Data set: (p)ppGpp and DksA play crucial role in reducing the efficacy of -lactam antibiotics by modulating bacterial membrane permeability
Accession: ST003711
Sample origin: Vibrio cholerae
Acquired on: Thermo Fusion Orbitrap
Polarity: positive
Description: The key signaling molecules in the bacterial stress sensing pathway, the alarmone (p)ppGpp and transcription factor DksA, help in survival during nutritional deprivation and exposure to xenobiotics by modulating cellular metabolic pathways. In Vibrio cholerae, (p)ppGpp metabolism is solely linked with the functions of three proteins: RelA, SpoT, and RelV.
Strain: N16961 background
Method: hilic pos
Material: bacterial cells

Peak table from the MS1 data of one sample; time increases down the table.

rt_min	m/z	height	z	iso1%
9.24	286.784	1.7e4	-	-
9.24	235.190	6.9e3	-	-
9.24	323.299	6.7e3	-	-
9.24	226.159	6.4e3	-	-
9.27	374.744	7.6e3	-	-
9.30	420.673	7.8e3	-	-
9.33	213.847	6.9e3	-	-
9.33	372.319	6.0e3	-	-
9.36	112.051	1.3e4	-	-
9.36	684.203	6.0e3	-	-
9.39	252.171	1.4e4	-	-
9.39	322.761	7.2e3	-	-
9.39	200.184	6.0e3	-	-
9.42	384.696	1.9e4	-	-
9.42	195.123	1.1e4	-	-
9.42	167.048	6.2e3	-	-
9.45	116.071	3.0e4	-	-
9.45	137.046	2.9e4	-	-
9.45	148.060	2.4e4	-	-
9.45	268.104	7.8e3	-	-
9.50	276.253	9.5e3	-	-
9.50	558.585	6.8e3	-	-
9.53	360.717	9.7e3	-	-
9.53	410.720	8.6e3	-	-
9.56	408.723	1.0e4	-	-
9.56	72.045	7.3e3	-	-
9.59	374.686	8.1e3	-	-
9.62	86.097	7.9e3	-	-
9.62	360.709	7.3e3	-	-
9.62	221.154	6.9e3	-	-
9.65	213.207	7.5e3	-	-
9.65	324.711	6.1e3	-	-
9.68	382.699	1.5e4	-	-
9.68	315.253	8.0e3	-	-
9.68	210.847	7.2e3	-	-
9.74	348.785	6.5e3	-	-
9.74	456.632	6.0e3	-	-
9.77	310.764	1.8e4	-	-
9.77	610.184	1.1e4	-	-
9.77	362.714	9.9e3	-	-
9.77	166.052	6.8e3	-	-
9.77	176.023	6.0e3	-	-
9.86	388.342	8.4e3	-	-
9.89	186.160	9.9e3	-	-
9.89	572.677	6.5e3	-	-
9.92	434.650	5.9e3	-	-
9.92	127.087	5.8e3	-	-
9.95	195.123	1.1e4	-	-
9.95	584.609	7.3e3	-	-
9.95	482.655	6.8e3	-	-
9.95	510.677	6.0e3	-	-
9.98	214.850	1.5e4	-	-
10.01	242.284	8.5e3	-	-
10.01	394.347	6.2e3	-	-
10.01	532.562	6.1e3	-	-
10.04	546.653	8.2e3	-	-
10.04	328.736	7.5e3	-	-
10.04	392.652	6.4e3	-	-
10.07	175.133	1.6e4	-	-
10.07	268.831	1.2e4	-	-
10.07	398.644	6.5e3	-	-
10.07	544.512	5.9e3	-	-
10.10	195.123	1.1e4	-	-
10.10	454.605	6.2e3	-	-
10.13	350.764	1.4e4	-	-
10.13	460.626	9.1e3	-	-
10.16	434.747	7.8e3	-	-
10.16	179.064	7.0e3	-	-
10.18	544.656	8.4e3	-	-
10.18	388.720	6.9e3	-	-
10.18	438.645	6.1e3	-	-
10.21	276.832	9.8e3	-	-
10.24	308.772	8.8e3	-	-
10.24	408.741	8.5e3	-	-
10.24	494.606	6.3e3	-	-
10.27	380.707	7.5e3	-	-
10.30	308.767	2.3e4	-	-
10.30	376.788	6.9e3	-	-
10.30	306.243	6.3e3	-	-
10.36	450.616	6.6e3	-	-
10.39	98.060	7.2e3	-	-
10.45	138.920	5.9e3	-	-
10.57	472.577	5.9e3	-	-
10.60	250.808	2.3e4	-	-
10.60	276.253	7.6e3	-	-
10.60	596.703	6.9e3	-	-
10.60	234.917	6.6e3	-	-
10.60	168.123	6.5e3	-	-
10.60	586.654	6.5e3	-	-
10.63	372.746	1.1e4	-	-
10.63	426.694	8.3e3	-	-
10.63	140.143	8.0e3	-	-
10.63	213.185	6.6e3	-	-
10.63	355.012	6.4e3	-	-
10.66	85.101	2.4e4	-	-
10.69	314.788	1.3e4	-	-
10.69	508.679	6.4e3	-	-
10.69	115.088	6.1e3	-	-
10.72	176.093	9.7e3	-	-
10.75	232.842	1.4e4	-	-
10.75	252.805	1.1e4	-	-
10.75	284.805	6.4e3	-	-
10.78	402.668	8.7e3	-	-
10.81	257.248	1.0e4	-	-
10.87	277.265	2.4e4	-	-
10.87	282.279	6.9e3	-	-
10.87	87.044	6.3e3	-	-
10.90	306.774	1.6e4	-	-
10.90	195.123	9.0e3	-	-
10.90	111.092	7.4e3	-	-
10.90	290.277	7.4e3	-	-
10.90	336.788	6.0e3	-	-
10.96	134.081	7.0e3	-	-
10.99	250.865	1.4e4	-	-
11.01	366.731	8.6e3	-	-
11.04	195.123	9.8e3	-	-
11.07	178.873	5.6e4	-	-
11.13	414.618	6.1e3	-	-
11.16	263.249	1.1e4	-	-
11.16	424.697	9.0e3	-	-
11.16	209.154	6.1e3	-	-
11.16	520.629	5.9e3	-	-
11.28	436.647	7.5e3	-	-
11.31	94.930	8.7e4	-	-
11.34	392.658	8.4e3	-	-
11.34	213.847	6.7e3	-	-
11.43	570.680	6.7e3	-	-
11.43	562.627	6.5e3	-	-
11.43	174.113	6.1e3	-	-
11.46	276.253	9.1e3	-	-
11.46	268.104	6.0e3	-	-
11.49	195.123	1.2e4	-	-
11.49	209.154	5.9e3	-	-
11.55	544.656	7.3e3	-	-
11.55	376.260	7.1e3	-	-
11.58	386.694	8.7e3	-	-
11.66	252.863	5.9e3	-	-
11.69	195.123	1.1e4	-	-
11.69	145.134	6.4e3	-	-
11.84	266.839	7.0e3	-	-
11.84	234.840	6.4e3	-	-
11.84	322.761	6.1e3	-	-
11.90	99.055	6.0e3	-	-
11.93	406.744	6.5e3	-	-
11.93	212.842	6.1e3	-	-
11.99	175.133	1.4e4	-	-
11.99	183.102	7.1e3	-	-
12.02	484.653	7.3e3	-	-
12.02	510.677	6.0e3	-	-
12.05	324.740	2.0e4	-	-
12.08	310.820	7.1e3	-	-
12.11	195.123	1.0e4	-	-
12.17	460.626	6.5e3	-	-
12.20	122.060	6.0e3	-	-
12.23	181.028	6.1e4	-	-
12.29	169.122	8.5e3	-	-
12.32	312.762	7.1e3	-	-
12.34	199.192	7.6e3	-	-
12.58	352.762	8.2e3	-	-
12.61	276.253	7.5e3	-	-
12.64	166.052	6.3e3	-	-
12.67	290.269	8.7e3	-	-
12.67	360.978	5.9e3	-	-
12.67	96.045	5.9e3	-	-
12.70	372.319	5.8e3	-	-
12.76	195.123	1.1e4	-	-
12.79	203.223	7.1e4	-	-
12.85	129.139	5.9e3	-	-
12.99	390.660	5.8e3	-	-
13.02	101.096	8.3e3	-	-
13.02	508.679	7.1e3	-	-
13.08	195.123	1.3e4	-	-
13.14	122.089	7.5e3	-	-
13.23	290.277	7.3e3	-	-
13.23	351.330	6.7e3	-	-
13.23	372.830	6.6e3	-	-
13.23	398.644	6.0e3	-	-
13.29	195.123	1.2e4	-	-
13.29	684.203	6.3e3	-	-
13.32	203.081	3.3e4	-	-
13.32	203.085	1.7e4	-	-
13.32	127.112	5.8e3	-	-
13.35	136.940	5.9e4	-	-
13.35	274.246	6.3e3	-	-
13.38	276.253	9.3e3	-	-
13.41	562.627	7.4e3	-	-
13.41	137.107	7.0e3	-	-
13.44	309.227	7.7e3	-	-
13.44	486.553	7.5e3	-	-
13.44	306.264	7.1e3	-	-
13.44	111.067	5.9e3	-	-
13.47	294.929	2.4e4	-	-
13.47	195.123	1.1e4	-	-
13.50	371.101	7.4e3	-	-
13.53	122.081	8.5e4	-	-
13.56	255.243	7.7e3	-	-
13.62	115.050	6.3e3	-	-
13.62	434.747	5.9e3	-	-
13.65	118.094	8.0e3	-	-
13.68	236.831	6.9e3	-	-
13.71	196.952	1.5e4	-	-
13.77	270.885	8.1e3	-	-
13.77	376.788	6.9e3	-	-
13.77	142.086	6.4e3	-	-
13.80	136.940	5.7e4	-	-
13.80	262.978	6.3e3	-	-
13.92	263.249	9.3e3	-	-
14.00	122.060	5.9e3	-	-
14.03	355.012	6.7e3	-	-
14.06	570.680	6.4e3	-	-
14.12	472.576	6.2e3	-	-
14.15	289.274	3.1e4	-	-
14.18	408.626	7.3e3	-	-
14.24	203.223	7.2e4	-	-
14.24	195.123	1.2e4	-	-
14.24	127.087	6.4e3	-	-
14.27	146.165	2.4e4	-	-
14.30	113.060	6.0e3	-	-
14.33	98.071	1.1e4	-	-
14.33	484.556	8.4e3	-	-
14.33	289.141	6.6e3	-	-
14.39	185.117	6.8e3	-	-
14.39	473.265	6.1e3	-	-
14.42	176.093	7.5e3	-	-
14.42	115.088	6.7e3	-	-
14.42	268.104	6.0e3	-	-
14.45	139.050	1.3e4	-	-
14.45	195.123	1.2e4	-	-
14.45	346.740	6.6e3	-	-
14.57	116.107	6.3e3	-	-
14.60	195.123	1.1e4	-	-
14.62	141.005	6.7e3	-	-
14.68	195.123	1.3e4	-	-
14.68	83.086	8.2e3	-	-
14.71	175.133	1.5e4	-	-
14.71	356.772	6.0e3	-	-
14.83	99.117	9.3e3	-	-
14.83	334.865	6.2e3	-	-
14.92	309.247	8.1e3	-	-
14.92	200.894	6.1e3	-	-
14.95	139.148	1.2e4	-	-
14.98	276.253	9.0e3	-	-
15.04	299.258	7.2e3	-	-
15.07	235.190	6.2e3	-	-
15.10	324.711	6.7e3	-	-
15.13	171.102	6.1e3	-	-
15.13	96.045	5.9e3	-	-
15.13	436.647	5.9e3	-	-
15.19	289.237	8.7e3	-	-
15.19	167.048	7.2e3	-	-
15.27	195.123	1.2e4	-	-
15.27	366.725	5.8e3	-	-
15.30	684.203	6.0e3	-	-
15.36	175.133	1.4e4	-	-
15.39	200.023	8.0e4	-	-
15.42	174.160	3.5e4	-	-
15.45	195.123	1.2e4	-	-
15.45	111.092	6.0e3	-	-
15.48	252.919	7.0e3	-	-
15.48	157.086	6.0e3	-	-
15.51	171.102	6.5e3	-	-
15.57	262.978	6.4e3	-	-
15.57	170.129	5.9e3	-	-
15.57	252.863	5.9e3	-	-
15.66	450.721	6.1e3	-	-
15.69	199.133	6.0e3	-	-
15.72	286.777	6.3e3	-	-
15.75	410.720	5.9e3	-	-
15.78	175.133	1.5e4	-	-
15.78	201.026	8.3e3	-	-
15.78	433.242	5.9e3	-	-
15.81	155.143	1.2e4	-	-
15.84	115.088	6.8e3	-	-
15.90	247.227	2.4e4	1	24
15.95	392.288	5.9e3	-	-
16.04	175.133	1.5e4	-	-
16.07	202.107	6.2e3	-	-
16.10	294.291	6.3e3	-	-
16.13	212.852	2.2e4	-	-
16.19	466.149	7.4e3	-	-
16.19	168.123	6.5e3	-	-
16.19	433.242	6.1e3	-	-
16.22	200.023	7.4e4	-	-
16.22	86.097	7.9e3	-	-
16.22	290.277	6.7e3	-	-
16.25	318.843	1.0e4	-	-
16.25	145.097	6.5e3	-	-
16.25	538.163	6.1e3	-	-
16.28	306.243	7.2e3	-	-
16.31	199.039	1.5e4	-	-
16.31	136.105	1.2e4	-	-
16.31	200.184	6.1e3	-	-
16.34	278.952	1.7e4	-	-
16.34	195.123	1.1e4	-	-
16.34	394.347	6.0e3	-	-
16.43	143.082	6.7e3	-	-
16.46	263.249	1.1e4	-	-
16.49	264.253	1.9e4	-	-
16.49	380.707	6.0e3	-	-
16.52	84.081	7.3e3	-	-
16.52	176.093	7.0e3	-	-
16.55	200.023	8.1e4	-	-
16.55	213.149	6.1e3	-	-
16.60	160.046	7.9e3	-	-
16.60	235.190	6.3e3	-	-
16.72	183.061	1.4e4	-	-
16.72	276.253	7.4e3	-	-
16.75	171.102	7.1e3	-	-
16.75	72.045	6.3e3	-	-
16.78	142.035	1.7e4	-	-
16.78	486.553	6.8e3	-	-
16.81	195.123	1.3e4	-	-
16.81	484.076	5.9e3	-	-
16.84	213.185	9.7e3	-	-
16.84	159.102	5.9e3	-	-
16.87	71.086	1.6e4	-	-
16.90	98.975	1.7e4	-	-
16.90	141.091	9.3e3	-	-
16.90	169.086	5.9e3	-	-
16.93	200.128	7.8e3	-	-
16.93	368.862	6.5e3	-	-
16.96	124.039	5.8e4	-	-
16.96	263.249	9.3e3	-	-
16.96	226.159	8.0e3	-	-
16.99	469.277	8.1e3	-	-
16.99	141.066	6.2e3	-	-
17.02	164.136	1.1e4	-	-
17.02	144.066	7.5e3	-	-
17.05	137.046	7.7e3	-	-
17.05	70.065	5.9e3	-	-
17.08	293.288	5.1e4	-	-
17.08	209.154	8.9e3	-	-
17.08	236.113	7.5e3	-	-
17.08	269.248	6.5e3	-	-
17.08	120.966	6.0e3	-	-
17.14	195.123	1.1e4	-	-
17.14	283.225	7.9e3	-	-
17.14	282.840	5.9e3	-	-
17.20	81.070	1.8e4	-	-
17.23	263.249	8.7e3	-	-
17.23	188.128	7.6e3	-	-
17.26	176.093	6.0e3	-	-
17.28	158.013	6.3e4	-	-
17.31	201.149	6.1e3	-	-
17.31	294.291	6.0e3	-	-
17.34	174.112	8.6e3	-	-
17.34	276.253	8.0e3	-	-
17.34	127.112	7.5e3	-	-
17.34	289.141	7.0e3	-	-
17.37	204.123	5.9e3	-	-
17.40	109.101	1.1e4	-	-
17.40	181.122	7.3e3	-	-
17.43	112.076	1.0e4	-	-
17.43	326.851	7.1e3	-	-
17.43	87.044	6.9e3	-	-
17.46	171.102	6.6e3	-	-
17.46	433.242	6.3e3	-	-
17.49	202.056	9.4e3	-	-
17.52	234.134	1.1e4	-	-
17.52	84.045	9.1e3	-	-
17.52	163.039	7.1e3	-	-
17.52	173.092	6.6e3	-	-
17.55	195.123	1.1e4	-	-
17.55	111.081	1.0e4	-	-
17.55	427.378	9.4e3	-	-
17.55	546.653	6.2e3	-	-
17.58	137.107	7.8e3	-	-
17.58	283.263	6.6e3	-	-
17.58	297.240	6.0e3	-	-
17.61	218.034	1.6e4	-	-
17.61	170.096	1.4e4	-	-
17.64	184.045	2.8e4	-	-
17.64	227.201	1.0e4	-	-
17.64	421.322	6.6e3	-	-
17.64	269.248	6.6e3	-	-
17.67	255.232	1.6e4	-	-
17.67	183.138	7.3e3	-	-
17.70	158.997	1.3e4	-	-
17.70	159.102	6.0e3	-	-
17.73	195.123	1.0e4	-	-
17.73	123.117	6.0e3	-	-
17.76	122.089	7.7e3	-	-
17.76	122.060	7.7e3	-	-
17.76	345.087	6.6e3	-	-
17.79	290.277	7.1e3	-	-
17.82	136.022	4.2e4	-	-
17.82	169.122	9.5e3	-	-
17.82	173.117	6.7e3	-	-
17.82	214.850	6.5e3	-	-
17.82	70.065	6.1e3	-	-
17.85	429.089	8.8e3	-	-
17.88	107.070	2.5e4	-	-
17.88	98.060	6.5e3	-	-
17.91	447.117	2.4e4	-	-
17.91	75.055	1.2e4	-	-
17.91	118.069	1.1e4	-	-
17.91	136.076	1.1e4	-	-
17.91	124.024	8.9e3	-	-
17.91	96.045	5.9e3	-	-
17.94	195.123	1.2e4	-	-
